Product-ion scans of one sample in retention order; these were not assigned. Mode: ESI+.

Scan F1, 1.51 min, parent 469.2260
>25% at m/z 469.2256.
<25% at m/z 123.0458, 139.0390, 147.0461, 165.0547, 181.0871, 202.2299, 267.1239, 291.0864, 292.0939, 379.8745, 462.1703.

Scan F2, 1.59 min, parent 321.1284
>25% at m/z 303.1410.
<25% at m/z 89.0609, 109.0661, 111.0821, 123.0817, 139.0410, 139.0764, 207.0916, 211.1331, 223.1354, 227.0883, 241.1466, 277.1001, 304.1498.

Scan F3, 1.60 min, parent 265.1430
>25% at m/z 105.0702, 119.0857, 120.0811, 135.0805, 159.0806, 159.1167, 161.0960, 165.0910, 175.0753, 175.1117, 187.1117, 201.1273, 203.1067, 247.1326.

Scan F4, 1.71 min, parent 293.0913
>25% at m/z 123.0460, 124.0494, 139.0410, 140.0444, 141.0460.
<25% at m/z 125.0512, 136.0778, 147.0463, 148.0497, 150.0798, 162.0656, 165.0549, 166.0607, 208.0721.

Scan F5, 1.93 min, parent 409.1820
>25% at m/z 409.1824.
<25% at m/z 89.0603, 109.0298, 136.0636, 260.1543, 274.0807, 278.1336, 278.1609, 279.1683, 368.2357, 391.1932, 392.1980.

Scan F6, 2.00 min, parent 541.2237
>25% at m/z 541.2239.
<25% at m/z 86.0978, 123.0453, 189.1311, 197.1297, 202.1094, 207.0690, 243.1358, 271.1165, 281.1385, 283.1559, 378.7983, 399.1027, 523.2436.

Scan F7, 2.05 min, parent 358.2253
>25% at m/z 95.0163, 145.0678, 189.0940, 277.1463.
<25% at m/z 77.0059, 86.0978, 89.0602, 121.0318, 147.0471, 179.1066, 190.0961, 197.1201, 278.1487, 295.1570.

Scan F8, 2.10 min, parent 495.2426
>25% at m/z 185.0807, 495.2407.
<25% at m/z 97.0298, 133.0515, 153.0566, 167.0727, 181.0522, 186.0874, 194.0601, 209.0807, 227.0913, 281.1074, 293.1293, 479.2567.

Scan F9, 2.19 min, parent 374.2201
>25% at m/z 95.0163, 145.0678, 147.0470, 189.0939.
<25% at m/z 77.0059, 121.0316, 146.0701, 148.0487, 165.0576, 190.0962, 191.0733, 233.1200, 321.1721, 322.1747.

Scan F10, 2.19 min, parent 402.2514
>25% at m/z 95.0163, 145.0678, 147.0470, 189.0939, 321.1722.
<25% at m/z 77.0059, 121.0315, 146.0700, 148.0492, 190.0962, 191.0732, 233.1200, 234.1221, 322.1751.

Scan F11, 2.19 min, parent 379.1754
>25% at m/z 379.1754.
<25% at m/z 187.1077, 361.1647, 362.1670, 363.1647.

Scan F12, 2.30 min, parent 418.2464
>25% at m/z 77.0059, 95.0163, 145.0679, 147.0471, 189.0940.
<25% at m/z 121.0317, 146.0691, 148.0487, 165.0577, 167.0703, 191.0733, 235.0992, 330.1094, 365.1986.

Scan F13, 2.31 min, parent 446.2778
>25% at m/z 95.0163, 145.0679, 147.0471, 189.0940.
<25% at m/z 77.0059, 121.0317, 146.0706, 148.0488, 165.0576, 191.0733, 233.1196, 235.0993, 365.1986, 366.2013.

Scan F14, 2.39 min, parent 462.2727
>25% at m/z 95.0163, 145.0679, 147.0471.
<25% at m/z 77.0059, 121.0317, 146.0698, 148.0483, 149.0429, 165.0577, 189.0940, 191.0733, 192.0753, 235.0993, 409.2251.

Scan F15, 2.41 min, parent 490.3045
>25% at m/z 95.0163, 147.0471, 191.0733.
<25% at m/z 77.0059, 121.0317, 145.0679, 148.0488, 165.0577, 189.0940, 192.0751, 216.1230, 235.0994, 409.2249, 410.2278.

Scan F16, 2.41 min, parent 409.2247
>25% at m/z 77.0059, 95.0163, 147.0471.
<25% at m/z 96.0155, 97.0132, 113.0267, 119.0161, 121.0317, 145.0679, 146.0695, 148.0485, 165.0577, 189.0940, 191.0733.

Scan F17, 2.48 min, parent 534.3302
>25% at m/z 95.0163, 147.0471, 191.0733.
<25% at m/z 77.0059, 121.0317, 145.0679, 148.0490, 165.0577, 189.0941, 192.0756, 211.1692, 235.0995, 453.2512, 534.3303.

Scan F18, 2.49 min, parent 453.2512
>25% at m/z 77.0059, 95.0163, 147.0471.
<25% at m/z 96.0155, 97.0131, 113.0266, 119.0161, 121.0317, 145.0679, 148.0486, 165.0576, 181.0494, 189.0940, 191.0733.

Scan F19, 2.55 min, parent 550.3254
>25% at m/z 77.0059, 95.0163, 147.0471, 191.0732.
<25% at m/z 89.0601, 96.0154, 121.0317, 145.0679, 148.0487, 165.0576, 189.0940, 192.0753, 235.0993, 497.2773.

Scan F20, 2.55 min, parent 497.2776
>25% at m/z 77.0059, 95.0163, 147.0471.
<25% at m/z 89.0602, 96.0154, 113.0266, 119.0161, 121.0317, 145.0679, 148.0487, 165.0576, 181.0494, 189.0939, 191.0732.

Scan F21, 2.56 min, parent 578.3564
>25% at m/z 95.0163, 147.0471, 191.0732.
<25% at m/z 77.0059, 121.0317, 145.0679, 148.0487, 165.0577, 167.0701, 181.0495, 189.0940, 235.0991, 497.2775, 578.3572.

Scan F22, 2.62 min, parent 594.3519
>25% at m/z 77.0059, 95.0163, 147.0471, 191.0733.
<25% at m/z 89.0602, 117.0912, 121.0317, 145.0679, 148.0488, 165.0577, 189.0940, 192.0753, 235.0994, 541.3038.

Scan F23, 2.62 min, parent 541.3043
>25% at m/z 77.0059, 95.0163, 137.0597, 147.0471, 163.0753, 327.1587.
<25% at m/z 121.0317, 133.0648, 145.0678, 151.0752, 165.0577, 189.0931, 191.0732, 295.1326.

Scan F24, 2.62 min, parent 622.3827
>25% at m/z 95.0163, 147.0471, 191.0733.
<25% at m/z 77.0059, 89.0602, 121.0317, 145.0679, 148.0490, 165.0577, 189.0941, 192.0753, 235.0993, 541.3039, 622.3826.

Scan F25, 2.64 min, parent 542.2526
>25% at m/z 95.0163, 133.0648, 137.0597, 147.0471, 163.0753, 327.1587.
<25% at m/z 77.0059, 138.0630, 145.0673, 151.0752, 164.0787, 203.1065, 295.1326, 328.1622.

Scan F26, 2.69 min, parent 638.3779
>25% at m/z 77.0059, 95.0163, 147.0471, 191.0733.
<25% at m/z 89.0602, 96.0154, 117.0912, 121.0317, 145.0679, 148.0487, 165.0577, 189.0940, 192.0753, 235.0993.

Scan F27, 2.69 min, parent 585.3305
>25% at m/z 95.0163, 147.0471.
<25% at m/z 77.0059, 89.0602, 96.0154, 113.0267, 117.0911, 119.0160, 121.0317, 145.0679, 148.0482, 165.0577, 189.0939, 191.0732.

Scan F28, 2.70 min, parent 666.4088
>25% at m/z 95.0164, 147.0472, 191.0733.
<25% at m/z 77.0059, 89.0602, 117.0912, 121.0317, 145.0679, 148.0493, 165.0577, 189.0941, 192.0756, 235.0995, 666.4103.

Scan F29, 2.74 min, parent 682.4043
>25% at m/z 95.0163, 147.0471, 191.0732.
<25% at m/z 77.0059, 89.0602, 117.0912, 121.0317, 133.0859, 145.0679, 148.0486, 165.0576, 189.0940, 192.0754, 235.0993.

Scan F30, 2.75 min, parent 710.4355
>25% at m/z 95.0163, 145.0679, 147.0471, 191.0733.
<25% at m/z 77.0059, 89.0601, 117.0912, 121.0317, 148.0489, 165.0577, 189.0940, 192.0753, 235.0992, 710.4361.

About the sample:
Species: Homo sapiens
Acquired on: Q Exactive
Preparation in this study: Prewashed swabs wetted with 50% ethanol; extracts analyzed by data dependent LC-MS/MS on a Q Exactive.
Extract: 50% ethanol swab
Material: skin and surface swab
Study: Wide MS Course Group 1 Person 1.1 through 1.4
